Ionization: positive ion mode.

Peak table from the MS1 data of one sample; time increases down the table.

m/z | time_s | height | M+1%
172.982 | 438 | 1.7e1 | -
110.019 | 439 | 4.9e1 | -
171.993 | 439 | 2.6e1 | -
130.012 | 439 | 1.4e1 | -
185.109 | 440 | 4.1e0 | -
112.979 | 440 | 4.1e0 | -
156.964 | 440 | 2.3e1 | -
113.015 | 441 | 1.3e1 | -
141.965 | 441 | 5.9e1 | -
155.007 | 442 | 1.1e1 | -
101.037 | 442 | 6.5e0 | -
241.884 | 443 | 1.9e1 | -
102.008 | 443 | 1.2e1 | -
144.985 | 443 | 7.8e0 | -
112.515 | 444 | 9.1e0 | -
182.978 | 446 | 3.4e1 | -
401.156 | 446 | 2.0e1 | -
112.018 | 446 | 6.6e1 | -
154.993 | 446 | 2.2e1 | -
147.967 | 446 | 1.2e1 | -
112.971 | 446 | 1.1e1 | -
115.966 | 446 | 1.0e1 | -
110.026 | 447 | 3.6e1 | -
143.969 | 447 | 2.0e1 | -
175.061 | 447 | 4.1e0 | -
113.970 | 449 | 3.1e1 | -
100.511 | 449 | 2.1e1 | -
258.894 | 449 | 1.8e1 | -
158.004 | 449 | 2.7e1 | -
102.012 | 450 | 1.1e1 | -
149.958 | 451 | 1.9e1 | -
153.944 | 452 | 9.1e0 | -
324.072 | 454 | 5.9e0 | -
110.017 | 455 | 4.8e1 | -
112.511 | 455 | 1.0e1 | -
210.907 | 455 | 4.1e0 | -
115.962 | 456 | 1.2e1 | -
141.961 | 456 | 6.3e1 | -
102.010 | 456 | 8.8e0 | -
101.040 | 456 | 6.1e0 | -
110.019 | 457 | 4.8e1 | -
114.977 | 457 | 1.5e1 | -
109.015 | 457 | 4.1e0 | -
100.501 | 457 | 1.2e1 | -
159.964 | 458 | 3.0e1 | -
113.011 | 458 | 1.2e1 | -
100.510 | 459 | 2.3e1 | -
100.019 | 459 | 7.1e0 | -
156.971 | 459 | 2.4e1 | -
111.980 | 459 | 1.5e1 | -
269.082 | 462 | 6.3e1 | -
309.101 | 462 | 4.6e1 | -
112.015 | 462 | 6.5e1 | -
154.994 | 462 | 3.1e1 | -
171.996 | 463 | 3.4e1 | -
427.182 | 463 | 1.2e1 | -
156.968 | 466 | 1.9e1 | -
110.019 | 466 | 4.5e1 | -
158.000 | 466 | 4.3e1 | -
143.949 | 467 | 1.0e1 | -
102.019 | 467 | 1.6e1 | -
113.964 | 468 | 5.2e1 | -
128.951 | 469 | 4.4e1 | -
112.513 | 469 | 1.0e1 | -
102.040 | 469 | 8.8e0 | -
139.976 | 469 | 1.2e1 | -
172.984 | 470 | 1.9e1 | -
113.959 | 470 | 2.8e1 | -
114.975 | 470 | 8.5e0 | -
151.957 | 470 | 5.1e0 | -
117.927 | 471 | 6.0e0 | -
202.939 | 471 | 5.1e0 | -
114.969 | 472 | 8.1e0 | -
186.974 | 472 | 6.1e1 | -
169.989 | 473 | 1.4e1 | -
223.982 | 473 | 8.1e0 | -
126.966 | 473 | 7.1e0 | -
124.953 | 474 | 4.1e0 | -
332.605 | 474 | 4.1e0 | -
100.511 | 475 | 2.6e1 | -
172.981 | 476 | 1.8e1 | -
532.259 | 476 | 6.1e0 | -
636.217 | 476 | 3.0e1 | -
169.978 | 477 | 2.2e1 | -
166.008 | 477 | 6.1e0 | -
552.073 | 477 | 4.1e0 | -
113.965 | 478 | 5.1e1 | -
171.993 | 478 | 3.3e1 | -
119.059 | 478 | 4.1e0 | -
110.018 | 478 | 4.6e1 | -
156.958 | 479 | 1.7e1 | -
101.042 | 479 | 1.2e1 | -
101.071 | 479 | 1.2e1 | -
238.944 | 479 | 6.6e0 | -
128.957 | 483 | 4.9e1 | -
139.986 | 483 | 1.2e1 | -
112.017 | 484 | 9.0e1 | 11
100.511 | 484 | 2.6e1 | -
144.995 | 484 | 5.1e0 | -
139.024 | 484 | 1.1e1 | -
111.981 | 485 | 1.7e1 | -
102.028 | 485 | 1.4e1 | -
114.964 | 485 | 7.9e0 | -
100.507 | 486 | 2.2e1 | -
130.008 | 486 | 1.4e1 | -
147.975 | 486 | 1.1e1 | -
143.046 | 486 | 9.0e0 | -
117.945 | 487 | 1.6e1 | -
112.959 | 487 | 1.0e1 | -
113.963 | 487 | 4.2e1 | -
100.009 | 487 | 4.9e0 | -
148.963 | 488 | 1.0e1 | -
172.979 | 489 | 1.9e1 | -
119.058 | 489 | 5.1e0 | -
114.973 | 489 | 1.1e1 | -
100.016 | 489 | 6.1e0 | -
113.965 | 490 | 4.9e1 | -
111.513 | 490 | 2.0e1 | -
110.020 | 492 | 5.6e1 | -
102.092 | 492 | 8.0e0 | -
171.992 | 493 | 2.8e1 | -
125.979 | 493 | 5.1e0 | -
260.893 | 494 | 3.0e0 | -
241.883 | 494 | 2.5e1 | -
234.951 | 494 | 9.1e0 | -
141.002 | 496 | 1.5e1 | -
128.952 | 497 | 4.0e1 | -
172.955 | 497 | 6.8e0 | -
143.960 | 498 | 2.0e1 | -
111.522 | 499 | 2.2e1 | -
141.960 | 499 | 5.3e1 | -
112.515 | 499 | 2.7e1 | -
156.970 | 499 | 2.6e1 | -
155.008 | 500 | 1.3e1 | -
126.964 | 500 | 1.0e1 | -
140.953 | 500 | 7.1e0 | -
158.002 | 502 | 4.1e1 | -
110.522 | 502 | 1.0e1 | -
113.012 | 502 | 1.3e1 | -
154.981 | 503 | 3.2e1 | -
117.937 | 503 | 9.1e0 | -
102.044 | 504 | 6.1e0 | -
112.016 | 504 | 8.5e1 | -
100.507 | 505 | 2.8e1 | -
143.953 | 505 | 1.6e1 | -
141.964 | 508 | 7.4e1 | -
129.040 | 508 | 9.1e0 | -
370.826 | 508 | 5.1e0 | -
109.024 | 508 | 4.1e0 | -
144.986 | 508 | 9.7e0 | -
101.043 | 509 | 1.1e1 | -
140.001 | 509 | 1.3e1 | -
102.096 | 509 | 1.1e1 | -
184.988 | 510 | 3.5e1 | -
111.980 | 510 | 1.5e1 | -
102.023 | 510 | 1.1e1 | -
172.984 | 511 | 1.9e1 | -
115.963 | 512 | 1.3e1 | -
101.010 | 512 | 6.1e0 | -
109.517 | 512 | 4.1e0 | -
201.007 | 514 | 1.6e1 | -
111.528 | 516 | 2.5e1 | -
172.989 | 516 | 1.5e1 | -
143.963 | 517 | 3.2e1 | -
114.015 | 517 | 5.1e0 | -
258.887 | 517 | 1.9e1 | -
154.992 | 519 | 2.9e1 | -
142.955 | 520 | 7.1e0 | -
184.990 | 521 | 5.0e1 | -
101.038 | 521 | 7.1e0 | -
113.020 | 522 | 1.6e1 | -
102.088 | 522 | 6.8e0 | -
128.954 | 522 | 4.2e1 | -
159.968 | 522 | 2.4e1 | -
145.943 | 523 | 2.2e1 | -
265.093 | 523 | 1.6e1 | -
187.955 | 523 | 1.3e1 | -
171.995 | 524 | 2.7e1 | -
147.981 | 524 | 1.3e1 | -
112.017 | 526 | 8.4e1 | -
113.966 | 526 | 3.8e1 | -
236.935 | 526 | 1.4e1 | -
165.988 | 527 | 1.2e1 | -
119.052 | 527 | 4.1e0 | -
158.001 | 527 | 2.9e1 | -
102.027 | 528 | 1.4e1 | -
303.867 | 529 | 1.4e1 | -
101.071 | 529 | 1.1e1 | -
111.521 | 530 | 3.0e1 | -
126.970 | 530 | 9.8e0 | -
144.980 | 530 | 9.1e0 | -
100.014 | 530 | 7.1e0 | -
154.991 | 530 | 2.9e1 | -
100.509 | 531 | 2.4e1 | -
115.971 | 531 | 1.0e1 | -
117.933 | 531 | 9.9e0 | -
141.963 | 531 | 6.1e1 | -
111.982 | 531 | 1.6e1 | -
143.964 | 532 | 2.7e1 | -
139.990 | 532 | 1.8e1 | -
